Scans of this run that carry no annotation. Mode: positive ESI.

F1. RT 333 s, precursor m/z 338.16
#ProductMz;Int.
105.0337;100
106.0372;3
109.1014;3
163.0751;42
179.0012;4
197.0119;20
199.0643;3
215.0221;5
243.0902;6
255.0898;15
269.1062;5
273.1003;4
281.1056;17
295.0846;10
299.1159;5
313.0946;3
320.1965;3
333.1731;28

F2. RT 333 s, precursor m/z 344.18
#ProductMz;Int.
105.0338;99
106.0371;54
163.0751;100
164.0785;93

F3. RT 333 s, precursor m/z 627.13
#ProductMz;Int.
133.0858;12
177.1123;4
333.1725;29
351.1837;100
369.1940;39

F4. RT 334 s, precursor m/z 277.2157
#ProductMz;Int.
105.0702;43
107.0858;60
109.0648;15
109.1014;35
119.0857;31
121.1012;33
123.1171;17
125.0960;20
133.1011;46
135.1167;21
147.1167;40
149.1323;22
151.1116;100
161.1322;33
165.1272;40
171.1164;15
231.2105;13
277.2160;79

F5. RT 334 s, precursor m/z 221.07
#ProductMz;Int.
105.0338;100
106.0369;2
109.1015;5
123.1173;3
161.1322;2
163.0751;32
175.0275;7
193.0378;2
197.0119;12
203.1795;3
215.0227;5

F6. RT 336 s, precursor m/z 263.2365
#ProductMz;Int.
105.0702;14
107.0856;22
109.1014;60
119.0856;24
121.1012;28
123.1169;35
133.1011;33
135.1167;22
147.1167;28
149.1323;24
161.1323;29
163.1480;19
165.1635;17
175.1479;20
189.1636;17
199.0639;16
245.2261;100
263.2365;93

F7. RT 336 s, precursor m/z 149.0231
#ProductMz;Int.
105.0338;26
111.0442;2
121.0285;16
149.0232;100

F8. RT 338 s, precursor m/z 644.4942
#ProductMz;Int.
111.1170;8
117.0911;12
121.0649;2
131.0703;4
133.0859;100
135.1014;2
177.1119;21
221.1377;2
447.3465;3

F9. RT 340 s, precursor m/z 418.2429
#ProductMz;Int.
123.0076;10
141.0180;41
159.0286;48
169.0129;65
187.0234;100
197.0077;2
197.0806;4
215.0182;34
225.0753;8
243.0858;9
271.0806;6

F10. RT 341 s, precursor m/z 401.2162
#ProductMz;Int.
113.0235;3
123.0077;26
141.0180;91
159.0286;73
169.0129;100
187.0235;99
197.0077;3
197.0807;4
215.0182;13
225.0752;4
243.0852;3

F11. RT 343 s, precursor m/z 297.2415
#ProductMz;Int.
107.0858;15
109.1014;71
121.1012;21
123.1169;34
125.0961;15
127.1118;14
133.1010;9
135.1167;22
137.1323;12
147.1165;11
149.1323;9
153.1271;9
155.1428;9
169.1221;100
173.1320;9
261.2202;10
279.2313;26
297.2404;8

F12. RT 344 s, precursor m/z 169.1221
#ProductMz;Int.
105.0702;6
107.0858;8
109.0649;3
109.1014;10
111.0444;1
111.0804;1
113.0599;19
123.0803;1
123.1168;6
125.0598;1
125.0961;2
127.0755;6
133.1010;7
151.1115;6
169.1221;100

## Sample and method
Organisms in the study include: Homo sapiens, Felis catus
Acquired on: qExactive
Preparation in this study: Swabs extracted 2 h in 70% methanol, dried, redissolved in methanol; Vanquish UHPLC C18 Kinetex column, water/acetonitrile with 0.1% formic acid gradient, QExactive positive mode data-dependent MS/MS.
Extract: 70% methanol swab extract
Method: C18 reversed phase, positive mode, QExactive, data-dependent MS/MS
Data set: Fermentation Festival Samples GNPS
Tags: Fermentation
MassIVE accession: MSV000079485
